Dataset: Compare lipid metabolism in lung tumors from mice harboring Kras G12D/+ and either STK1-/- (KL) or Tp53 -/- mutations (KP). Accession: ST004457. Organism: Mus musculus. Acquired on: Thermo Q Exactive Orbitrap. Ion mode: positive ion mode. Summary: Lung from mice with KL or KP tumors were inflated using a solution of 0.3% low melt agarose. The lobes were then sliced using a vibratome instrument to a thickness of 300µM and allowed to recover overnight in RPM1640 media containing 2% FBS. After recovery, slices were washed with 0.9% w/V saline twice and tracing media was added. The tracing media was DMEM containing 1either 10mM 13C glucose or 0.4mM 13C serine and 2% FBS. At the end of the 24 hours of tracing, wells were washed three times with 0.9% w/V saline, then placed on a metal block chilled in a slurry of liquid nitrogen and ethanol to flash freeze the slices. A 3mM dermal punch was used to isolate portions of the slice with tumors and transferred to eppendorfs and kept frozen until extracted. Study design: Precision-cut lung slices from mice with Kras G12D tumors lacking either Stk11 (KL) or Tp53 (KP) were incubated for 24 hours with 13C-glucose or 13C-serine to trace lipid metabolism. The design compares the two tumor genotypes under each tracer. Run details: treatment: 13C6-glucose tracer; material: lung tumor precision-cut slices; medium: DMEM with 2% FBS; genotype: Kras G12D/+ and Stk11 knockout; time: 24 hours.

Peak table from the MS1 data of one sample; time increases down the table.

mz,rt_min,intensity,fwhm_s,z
1177.831,13.15,1.3e6,5,1
825.724,13.16,4.4e6,6,1
823.718,13.16,3.9e6,6,1
834.755,13.16,2.5e6,15,1
770.605,13.16,2.4e6,8,1
813.548,13.16,2.2e6,21,-
805.644,13.16,1.8e6,6,-
819.705,13.17,7.2e6,6,1
872.617,13.17,4.4e6,5,1
955.853,13.17,3.6e6,20,1
1341.899,13.17,1.5e6,4,1
804.639,13.17,1.4e6,7,-
785.613,13.17,1.2e6,5,-
802.633,13.18,9.3e6,9,-
974.751,13.18,3.7e6,6,1
843.658,13.18,3.6e6,9,-
910.823,13.18,1.8e6,17,-
692.625,13.18,1.7e6,10,-
986.791,13.18,1.4e6,3,-
565.567,13.19,1.2e7,6,1
829.738,13.19,3.3e6,7,1
1000.759,13.19,2.2e6,6,1
796.740,13.19,1.3e6,13,-
914.664,13.20,6.5e6,7,1
675.607,13.20,1.2e6,5,-
665.512,13.20,7.5e6,5,1
691.622,13.20,6.5e6,10,-
668.521,13.20,5.7e6,5,1
722.681,13.20,4.8e6,10,-
954.849,13.20,4.8e6,21,-
960.736,13.20,3.4e6,5,1
791.563,13.20,2.5e6,23,-
1098.774,13.20,2.2e6,4,1
1276.355,13.20,2.0e6,8,1
614.571,13.20,1.4e6,4,-
681.485,13.20,1.4e6,5,-
625.519,13.21,1.3e7,5,1
628.529,13.21,1.2e7,5,1
772.622,13.21,1.2e7,7,1
618.546,13.21,1.1e7,5,1
713.582,13.21,8.5e6,6,1
852.792,13.21,5.4e6,8,-
806.607,13.21,4.5e6,7,-
620.598,13.21,4.2e6,4,1
698.255,13.21,2.6e6,4,1
666.546,13.21,2.6e6,6,1
957.859,13.21,2.4e6,18,-
802.573,13.21,2.2e6,6,1
927.821,13.21,1.9e6,20,-
978.849,13.21,1.4e6,15,-
959.866,13.21,1.2e6,18,-
664.624,13.22,8.4e6,5,1
710.572,13.22,8.0e6,6,1
882.792,13.22,1.5e6,13,1
583.509,13.22,1.4e6,3,-
690.619,13.23,1.3e7,10,-
901.726,13.23,4.1e6,8,1
723.685,13.23,2.8e6,10,-
599.544,13.23,2.1e6,6,-
872.638,13.23,1.6e6,7,1
882.832,13.23,1.1e6,9,-
848.616,13.24,1.3e7,5,1
603.572,13.24,7.6e6,6,1
948.793,13.24,7.3e6,9,-
641.512,13.24,6.4e6,5,1
874.778,13.24,4.1e6,9,1
1136.804,13.24,3.4e6,4,1
812.544,13.24,3.3e6,22,-
644.522,13.24,2.4e6,5,1
604.603,13.24,1.3e6,4,-
890.664,13.25,1.4e7,5,1
568.535,13.25,1.1e7,5,1
563.504,13.25,6.6e6,6,1
566.514,13.25,4.4e6,5,1
775.669,13.25,4.3e6,5,1
996.802,13.25,4.3e6,8,1
1074.774,13.25,4.2e6,6,1
846.638,13.25,3.2e6,6,1
772.676,13.25,2.9e6,5,1
784.667,13.26,1.0e7,5,1
619.530,13.26,9.8e6,5,1
732.591,13.26,8.4e6,5,1
598.541,13.26,5.3e6,6,-
617.533,13.26,4.3e6,5,-
745.622,13.26,3.3e6,5,1
893.674,13.26,3.0e6,5,1
766.655,13.26,2.7e6,5,1
540.535,13.26,1.8e6,5,1
614.587,13.26,1.6e6,6,-
837.548,13.26,1.6e6,28,-
582.582,13.26,1.2e6,5,-
622.540,13.27,5.5e6,5,1
719.614,13.27,1.8e6,5,-
672.556,13.27,1.6e6,13,-
917.701,13.27,1.4e6,6,1
1611.317,13.27,1.2e6,5,1
828.647,13.27,1.1e6,7,-
689.582,13.27,6.5e6,5,1
793.689,13.27,6.0e6,5,1
801.714,13.27,3.4e6,5,1
825.623,13.27,2.4e6,4,-
799.711,13.27,2.3e6,4,1
718.610,13.27,2.3e6,5,-
632.598,13.27,1.6e6,5,-
682.634,13.27,1.6e6,4,1
1522.234,13.27,1.4e6,4,-
840.706,13.27,1.1e6,5,-
801.685,13.28,9.1e6,4,1
1574.331,13.28,8.5e6,4,1
686.572,13.28,6.8e6,17,1
803.723,13.28,3.9e6,5,1
850.668,13.28,3.8e6,5,-
807.737,13.28,2.3e6,4,-
797.702,13.28,1.6e6,4,-
1561.300,13.28,1.3e6,7,1
810.683,13.29,9.9e6,5,1
798.692,13.29,4.1e6,5,1
785.618,13.29,2.0e6,6,1
630.618,13.29,1.8e6,5,1
648.630,13.29,1.4e6,5,-
1637.333,13.31,1.5e6,5,-
1050.775,13.31,1.3e6,8,-
792.671,13.33,2.8e6,5,-
1625.349,13.33,1.8e6,4,-
827.731,13.33,4.1e6,9,-
1547.247,13.33,3.3e6,8,-
826.727,13.33,2.3e6,9,-
1636.426,13.33,2.0e6,5,-
1679.343,13.33,1.6e6,7,1
748.587,13.33,1.4e6,10,-
1575.275,13.33,1.3e6,8,-
1635.418,13.33,1.2e6,8,-
831.608,13.33,1.1e6,7,-
1584.316,13.34,1.6e6,6,1
829.736,13.35,4.0e6,15,1
596.588,13.35,1.6e6,4,-
1545.231,13.35,1.2e6,8,-
576.571,13.36,4.9e6,6,-
830.607,13.36,1.9e6,8,-
792.640,13.36,1.7e6,9,-
824.721,13.36,1.5e6,10,-
578.578,13.36,1.1e6,4,-
594.582,13.37,4.4e6,6,1
1593.267,13.37,1.8e6,10,1
1649.347,13.37,1.4e6,7,-
1548.251,13.38,3.2e6,6,1
851.640,13.38,3.2e6,14,1
828.736,13.38,2.3e6,12,-
1603.308,13.38,1.9e6,4,1
1624.347,13.38,1.5e6,9,-
832.657,13.38,1.1e6,7,2
818.701,13.39,8.5e6,15,-
791.637,13.39,6.0e6,6,-
577.575,13.39,2.2e6,6,-
789.621,13.39,1.6e6,12,-
825.621,13.40,3.4e6,5,-
542.515,13.40,1.5e6,3,-
848.651,13.40,4.4e6,8,1
618.546,13.40,3.6e6,7,-
749.625,13.40,1.1e6,7,-
837.672,13.41,5.5e6,16,-
793.644,13.41,4.6e6,8,1
756.589,13.41,4.5e6,7,1
798.638,13.41,1.3e6,7,-
840.650,13.41,1.1e6,6,-
627.642,13.42,1.3e7,5,1
609.631,13.42,1.2e7,5,1
790.633,13.42,1.1e7,8,-
824.615,13.42,5.9e6,6,-
869.674,13.42,4.9e6,7,1
807.611,13.42,4.0e6,7,-
802.660,13.42,1.4e6,9,-
826.625,13.42,1.4e6,6,-
584.565,13.44,1.9e6,6,1
603.590,13.44,1.9e6,5,-
788.616,13.45,3.4e6,16,-
808.613,13.45,1.5e6,3,-
744.592,13.45,1.4e6,6,-
594.546,13.45,1.3e6,8,-
753.564,13.45,1.1e6,6,-
615.638,13.46,1.2e7,5,1
597.578,13.46,1.1e7,6,1
611.625,13.46,1.0e7,6,-
800.654,13.46,7.0e6,13,-
806.608,13.46,6.6e6,8,-
609.618,13.46,5.7e6,6,-
614.571,13.46,5.1e6,6,1
649.608,13.46,4.7e6,4,1
607.611,13.46,4.4e6,5,-
774.601,13.46,4.3e6,8,1
594.567,13.46,4.0e6,5,-
874.670,13.46,2.9e6,7,1
654.563,13.46,2.6e6,6,-
651.553,13.46,1.8e6,4,1
637.550,13.46,1.6e6,5,-
626.611,13.46,1.5e6,4,-
644.562,13.46,1.4e6,4,-
608.554,13.46,1.4e6,3,-
1629.324,13.46,1.3e6,7,-
582.608,13.47,1.4e7,5,1
